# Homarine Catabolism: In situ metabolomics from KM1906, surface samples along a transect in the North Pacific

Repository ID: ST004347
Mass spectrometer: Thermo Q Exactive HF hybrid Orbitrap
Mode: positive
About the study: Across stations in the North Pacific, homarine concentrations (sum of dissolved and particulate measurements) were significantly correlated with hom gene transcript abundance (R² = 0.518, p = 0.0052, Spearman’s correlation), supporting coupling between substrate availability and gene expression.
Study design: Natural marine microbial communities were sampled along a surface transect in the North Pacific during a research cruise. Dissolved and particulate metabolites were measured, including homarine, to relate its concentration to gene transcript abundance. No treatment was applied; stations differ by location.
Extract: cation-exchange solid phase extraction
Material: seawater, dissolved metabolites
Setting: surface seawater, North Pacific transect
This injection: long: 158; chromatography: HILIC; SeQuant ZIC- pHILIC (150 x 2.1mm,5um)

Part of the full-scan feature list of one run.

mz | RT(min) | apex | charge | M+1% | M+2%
181.163 | 2.07 | 1.9e4 | - | - | -
286.012 | 2.08 | 7.9e4 | - | - | -
127.039 | 2.08 | 5.1e4 | - | - | -
158.072 | 2.08 | 4.4e4 | - | - | -
155.070 | 2.08 | 3.0e4 | - | - | -
453.344 | 2.08 | 2.8e4 | - | - | -
129.091 | 2.08 | 2.1e4 | - | - | -
289.122 | 2.10 | 4.0e4 | - | - | -
157.084 | 2.10 | 3.7e4 | - | - | -
181.134 | 2.10 | 3.3e4 | - | - | -
273.254 | 2.10 | 2.7e4 | - | - | -
73.040 | 2.10 | 2.2e4 | - | - | -
196.087 | 2.11 | 8.8e4 | - | - | -
520.356 | 2.11 | 8.3e4 | - | - | -
182.139 | 2.11 | 5.4e4 | - | - | -
189.114 | 2.11 | 5.4e4 | - | - | -
312.229 | 2.11 | 4.4e4 | - | - | -
329.280 | 2.11 | 3.4e4 | - | - | -
215.139 | 2.11 | 3.2e4 | - | - | -
106.053 | 2.11 | 2.6e4 | - | - | -
260.186 | 2.11 | 2.5e4 | - | - | -
399.110 | 2.11 | 2.5e4 | - | - | -
109.077 | 2.11 | 2.2e4 | - | - | -
151.112 | 2.13 | 9.0e4 | - | - | -
115.089 | 2.13 | 8.3e4 | - | - | -
513.135 | 2.13 | 8.2e4 | - | - | -
140.107 | 2.13 | 7.9e4 | - | - | -
343.296 | 2.13 | 6.8e4 | - | - | -
490.059 | 2.13 | 6.6e4 | - | - | -
301.097 | 2.13 | 6.4e4 | - | - | -
183.113 | 2.13 | 4.8e4 | - | - | -
466.983 | 2.13 | 4.4e4 | - | - | -
274.087 | 2.13 | 3.4e4 | - | - | -
286.213 | 2.13 | 3.2e4 | - | - | -
353.936 | 2.13 | 3.1e4 | - | - | -
150.027 | 2.13 | 2.9e4 | - | - | -
208.096 | 2.13 | 2.8e4 | - | - | -
179.118 | 2.13 | 2.5e4 | - | - | -
191.111 | 2.13 | 2.3e4 | - | - | -
118.089 | 2.13 | 2.3e4 | - | - | -
